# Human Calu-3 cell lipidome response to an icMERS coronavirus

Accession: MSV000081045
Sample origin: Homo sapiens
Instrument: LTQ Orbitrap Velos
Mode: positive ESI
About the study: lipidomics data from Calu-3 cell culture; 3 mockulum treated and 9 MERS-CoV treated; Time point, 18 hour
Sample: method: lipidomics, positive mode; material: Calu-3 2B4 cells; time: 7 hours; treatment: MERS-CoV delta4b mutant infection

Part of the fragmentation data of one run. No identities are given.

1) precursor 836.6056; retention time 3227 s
tall [> 30 %]:
184.0372, 651.6287
medium [5–30 %]:
185.0399
short [≤ 5 %]:
186.0277, 262.0776, 749.6898, 754.6947

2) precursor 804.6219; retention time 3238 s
tall [> 30 %]:
605.6255, 746.6601
medium [5–30 %]:
621.5424, 649.5927, 745.5752
short [≤ 5 %]:
184.0677, 744.4897

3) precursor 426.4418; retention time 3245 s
tall [> 30 %]:
408.4254, 409.3377
medium [5–30 %]:
100.1395, 128.9937, 177.0883, 207.1449, 208.0959, 234.1653, 241.1783, 242.2124, 269.3207, 287.1790, 300.1943, 312.2969, 316.0962, 328.3357, 352.4200, 366.3056, 367.4429, 368.2724, 370.4359, 371.3324, 373.3565, 382.7931, 384.3882, 385.1874, 398.4805
short [≤ 5 %]:
158.9729, 178.0179, 178.8837, 200.0299, 203.2351, 274.1198, 297.2784, 353.4020, 417.9643

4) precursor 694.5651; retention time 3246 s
tall [> 30 %]:
184.0735
medium [5–30 %]:
185.0771, 186.0779

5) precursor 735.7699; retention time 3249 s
tall [> 30 %]:
368.4307, 369.4307, 376.2826
medium [5–30 %]:
350.2800, 361.2928, 387.3140, 718.6320
short [≤ 5 %]:
364.3139, 378.2787, 595.5587

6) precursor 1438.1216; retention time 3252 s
tall [> 30 %]:
692.6376, 746.6409
medium [5–30 %]:
690.6582, 691.7602, 706.6555, 747.6838, 760.6606, 929.7051, 1379.0935
short [≤ 5 %]:
875.7557

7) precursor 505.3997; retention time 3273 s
tall [> 30 %]:
487.5921
medium [5–30 %]:
354.9379, 365.2370, 377.4479, 391.4028, 407.2818, 417.3014, 423.3405, 428.0195, 439.6820, 447.4148, 469.5401, 477.5342, 488.4536, 497.2407
short [≤ 5 %]:
123.1376, 151.0764, 165.1069, 184.1740, 209.1123, 221.1087, 265.1540, 283.0946, 290.9472, 304.2037, 305.2819, 323.2451, 441.4107, 445.4200, 448.4411, 449.4217, 453.3823, 461.4935, 470.5237, 490.0999, 492.0118

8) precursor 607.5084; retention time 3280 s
tall [> 30 %]:
279.2372
medium [5–30 %]:
266.2327, 551.4191, 589.5312
short [≤ 5 %]:
134.9803, 163.1472, 171.0690, 181.0598, 187.1217, 195.1593, 199.1305, 211.1286, 223.2716, 225.1698, 227.2086, 237.1945, 239.2392, 261.3071, 265.2903, 267.1841, 268.2839, 277.2905, 281.2994, 291.2544, 293.2537, 309.3228, 311.3281, 495.4418, 590.3826

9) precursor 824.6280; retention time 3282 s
tall [> 30 %]:
184.0872, 625.6613, 639.6854, 765.6248, 766.6635, 806.7292
medium [5–30 %]:
262.1087, 464.3495, 624.8858, 641.7112, 663.5173, 683.9241, 726.7088, 742.6730, 764.7705, 807.6957
short [≤ 5 %]:
184.9923, 222.0523, 299.2487, 339.3375, 385.3705, 438.5229, 512.7282, 551.3416, 580.6099, 627.8362, 723.3486, 732.7578, 737.8112, 740.0833, 763.5956, 768.0363, 768.6709, 774.5727, 788.7553, 793.9249

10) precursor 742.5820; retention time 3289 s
tall [> 30 %]:
601.6051
medium [5–30 %]:
184.0135, 682.5692, 683.5645

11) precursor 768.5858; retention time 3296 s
tall [> 30 %]:
184.0315
medium [5–30 %]:
184.9821, 527.4418, 627.6638, 709.6141
short [≤ 5 %]:
185.9928, 526.4514, 585.6223, 626.6935, 708.7246

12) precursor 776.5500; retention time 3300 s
tall [> 30 %]:
386.3712, 390.3633, 391.3568, 392.3471
medium [5–30 %]:
385.3498, 387.3584, 591.7006, 757.6252, 758.6858
short [≤ 5 %]:
184.0302, 293.3310, 577.6429, 635.6931

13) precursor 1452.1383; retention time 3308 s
tall [> 30 %]:
718.6382, 734.6570
medium [5–30 %]:
717.8367, 732.6895, 748.6344, 760.6383, 917.7201, 1393.0513
short [≤ 5 %]:
692.7167, 716.6237, 735.6706, 901.5847

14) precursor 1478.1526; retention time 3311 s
tall [> 30 %]:
718.6675, 744.6871, 760.6946
medium [5–30 %]:
717.7151, 732.7013, 734.6344, 735.6631, 743.6639, 748.6591, 774.6931, 943.6882, 1419.0712
short [≤ 5 %]:
716.6685, 742.6669, 758.6707, 760.0490, 761.6917, 901.7371, 917.7040

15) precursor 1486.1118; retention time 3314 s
tall [> 30 %]:
718.7478, 742.6635, 744.7689, 768.6948
medium [5–30 %]:
716.8030, 719.5645, 723.6855, 743.6832, 769.7454, 770.7676, 774.7442, 782.7180, 783.6790, 901.8094, 925.6689, 951.7236, 1424.9430, 1427.1167
short [≤ 5 %]:
667.5225, 725.6207, 726.2925, 730.7671, 734.1161, 756.7280, 758.7246, 767.4810, 780.8761

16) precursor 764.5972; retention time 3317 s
tall [> 30 %]:
184.0737, 185.0771, 186.0779
medium [5–30 %]:
187.0814
short [≤ 5 %]:
125.0000

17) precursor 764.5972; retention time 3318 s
tall [> 30 %]:
184.0061, 184.9918, 185.9857
medium [5–30 %]:
187.0026, 705.5593

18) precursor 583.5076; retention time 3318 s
tall [> 30 %]:
279.2774, 565.6113
medium [5–30 %]:
201.2047, 203.1323, 267.1859, 269.2350, 277.3107, 285.2096, 287.2901, 491.5817, 509.5682, 547.6823
short [≤ 5 %]:
131.0148, 133.1040, 147.0783, 149.0697, 157.0660, 159.1373, 161.0733, 171.0879, 175.2026, 183.0483, 185.1010, 187.0887, 189.2086, 197.2053, 199.1634, 215.2638, 241.2391, 243.2166, 259.2962, 271.3408, 301.3410, 305.2708, 381.3650, 415.4899

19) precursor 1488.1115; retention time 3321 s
tall [> 30 %]:
744.7686
medium [5–30 %]:
668.6030, 718.2816, 723.7634, 743.6130, 770.5148, 781.6935, 782.7738, 927.6586, 966.8672, 978.9384
short [≤ 5 %]:
599.8805, 718.9574, 728.7965, 731.4041, 758.9886, 1429.1268

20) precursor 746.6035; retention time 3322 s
tall [> 30 %]:
184.0352, 703.5797
medium [5–30 %]:
185.0018, 386.3013, 605.5965, 623.6119
short [≤ 5 %]:
185.9801, 463.2872, 481.2990

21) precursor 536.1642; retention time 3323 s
tall [> 30 %]:
149.0452, 281.0517, 299.0624, 415.0377
medium [5–30 %]:
147.0660, 167.0557, 221.0849, 223.0641, 326.9666, 341.0185, 344.9773, 359.0293
short [≤ 5 %]:
225.0436, 239.0954, 355.0711, 503.1090

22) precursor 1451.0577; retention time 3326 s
tall [> 30 %]:
364.3117, 690.6583, 724.5906, 725.5952, 726.5531, 760.6786
medium [5–30 %]:
361.3079, 362.3334, 365.3028, 366.4086, 583.5486, 584.6000, 691.7239, 704.6747, 706.7877, 707.7252, 727.6537, 744.7610, 761.7049, 774.7881, 943.7751, 947.9017, 948.8909, 949.9255
short [≤ 5 %]:
484.3002, 486.0920, 585.6446, 696.2915, 708.5225, 716.7000, 734.7910, 745.8495, 868.7587, 873.9308, 946.7753, 1310.4271

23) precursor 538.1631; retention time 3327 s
tall [> 30 %]:
149.0449, 281.0514, 282.0518, 283.0486, 299.0618, 301.0593, 417.0352
medium [5–30 %]:
147.0657, 150.0439, 151.0417, 167.0555, 221.0847, 223.0654, 225.0591, 300.0624, 326.9647, 328.9633, 341.0176, 343.0156, 344.9763, 345.9765, 346.9742, 359.0302, 361.0262, 415.0372, 416.0374, 505.1088
short [≤ 5 %]:
169.0520, 222.0854, 224.0642, 239.0951, 241.0920, 327.9670, 342.0177, 357.0682, 360.0308

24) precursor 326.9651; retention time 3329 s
tall [> 30 %]:
326.9660
short [≤ 5 %]:
98.9841, 311.9412

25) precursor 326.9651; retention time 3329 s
tall [> 30 %]:
250.9946
medium [5–30 %]:
174.9899, 267.0857, 309.2091
short [≤ 5 %]:
132.9293, 187.1351, 227.0958, 250.0859, 271.1425, 284.1599, 291.0940, 295.2813, 298.3584, 299.1664

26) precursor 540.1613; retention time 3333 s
tall [> 30 %]:
149.0449, 151.0416, 281.0514, 282.0515, 283.0484, 284.0483, 285.0461, 301.0591, 303.0564, 419.0327
medium [5–30 %]:
147.0656, 149.0620, 150.0439, 167.0558, 169.0529, 221.0841, 223.0804, 225.0602, 299.0616, 300.0616, 302.0598, 328.9629, 330.9601, 343.0150, 344.0147, 345.0141, 346.9741, 347.9748, 348.9710, 361.0254, 362.0237, 363.0235, 417.0353, 418.0351
short [≤ 5 %]:
241.0900, 329.9626

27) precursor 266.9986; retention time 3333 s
tall [> 30 %]:
224.9794

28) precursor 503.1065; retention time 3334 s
tall [> 30 %]:
149.0450, 281.0515, 299.0622, 344.9770
medium [5–30 %]:
147.0659, 167.0557, 221.0847, 239.0954, 326.9665, 341.0180, 359.0291, 415.0374
short [≤ 5 %]:
283.0308, 324.9874, 399.0062

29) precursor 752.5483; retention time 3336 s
tall [> 30 %]:
364.3130, 365.3051, 366.2916, 388.3481, 389.3436, 390.3176, 391.3230, 734.6496
medium [5–30 %]:
361.3582, 362.2964, 363.3883, 387.3499, 392.3540, 733.6458
short [≤ 5 %]:
266.2454, 267.2839, 611.6196, 693.6079

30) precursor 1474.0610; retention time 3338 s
tall [> 30 %]:
730.7201, 750.6434, 768.3551, 782.7054
medium [5–30 %]:
704.6264, 706.8286, 714.8016, 744.6884, 758.7451, 827.8014, 896.9211, 950.9362, 972.2517

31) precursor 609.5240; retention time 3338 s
tall [> 30 %]:
279.2196, 591.5596
medium [5–30 %]:
213.1608, 269.1657, 277.2587, 285.3009, 305.2560, 311.2900, 355.1880, 517.6502
short [≤ 5 %]:
135.0631, 145.0052, 147.0703, 157.0630, 158.9900, 161.0690, 163.1012, 171.1684, 173.0688, 175.0709, 183.0590, 185.1064, 187.1614, 199.1283, 201.1679, 203.0877, 211.1957, 215.1069, 227.1818, 261.2402, 267.2372, 287.1787, 293.1808, 535.5931, 553.4277, 573.6507

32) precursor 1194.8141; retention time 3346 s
tall [> 30 %]:
563.3026, 675.4633, 676.4681, 729.4156, 730.3583, 731.5253, 732.5046, 785.3280, 786.3630, 841.4468, 842.4485, 897.6381, 898.5231
medium [5–30 %]:
564.3935, 619.3989, 620.3932, 728.7911, 787.4070, 788.5533, 840.3265, 843.5776, 844.6270, 896.8687, 899.6186, 900.6903, 953.4774, 954.5293
short [≤ 5 %]:
727.7438, 783.9026, 880.6050, 895.9160, 936.6753

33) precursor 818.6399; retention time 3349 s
tall [> 30 %]:
183.9864, 759.6022, 760.6724
medium [5–30 %]:
633.6808, 677.6359, 758.7089, 800.7556
short [≤ 5 %]:
552.4671, 619.8157, 635.6919, 720.6666, 801.7976

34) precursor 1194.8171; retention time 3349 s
tall [> 30 %]:
563.2864, 675.4398, 729.3586, 731.5045, 785.2685, 841.4163, 897.3759
medium [5–30 %]:
619.3704, 728.7512, 787.5853, 840.4200, 843.6252, 899.6447, 953.4482
short [≤ 5 %]:
727.5312, 783.3152, 783.9589, 785.9816, 839.2471, 896.1577, 898.2903

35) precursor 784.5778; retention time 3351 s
tall [> 30 %]:
146.9820, 184.0737, 578.5231, 600.5049, 601.5081, 724.4976
medium [5–30 %]:
147.9854, 577.5193, 579.5269, 599.5015, 723.4916, 725.5010, 784.5764
short [≤ 5 %]:
148.9864, 468.2580

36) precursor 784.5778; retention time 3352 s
tall [> 30 %]:
724.6778, 725.6020
medium [5–30 %]:
184.0421, 600.6811, 601.6578, 723.7488
short [≤ 5 %]:
599.6742

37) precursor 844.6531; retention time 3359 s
tall [> 30 %]:
659.7045, 785.6547, 786.6643
medium [5–30 %]:
183.9639, 703.6820, 784.8751, 826.6979
short [≤ 5 %]:
261.2019, 661.6484

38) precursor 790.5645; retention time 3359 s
tall [> 30 %]:
605.6173
medium [5–30 %]:
183.9735, 184.9909, 185.9882, 731.5150

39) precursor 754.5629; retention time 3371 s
tall [> 30 %]:
613.6155
medium [5–30 %]:
611.6551, 612.6772, 695.5903

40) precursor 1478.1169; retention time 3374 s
tall [> 30 %]:
718.6909, 760.7336
medium [5–30 %]:
692.7572, 706.8551, 717.9866, 732.6143, 744.8469, 774.7878, 786.7203, 800.7628, 943.9493, 1419.1741
short [≤ 5 %]:
690.6464, 733.7507, 734.7232, 745.7531, 746.6640, 761.6747, 772.8065, 787.6267, 801.7028, 884.8357, 928.9524, 969.8065
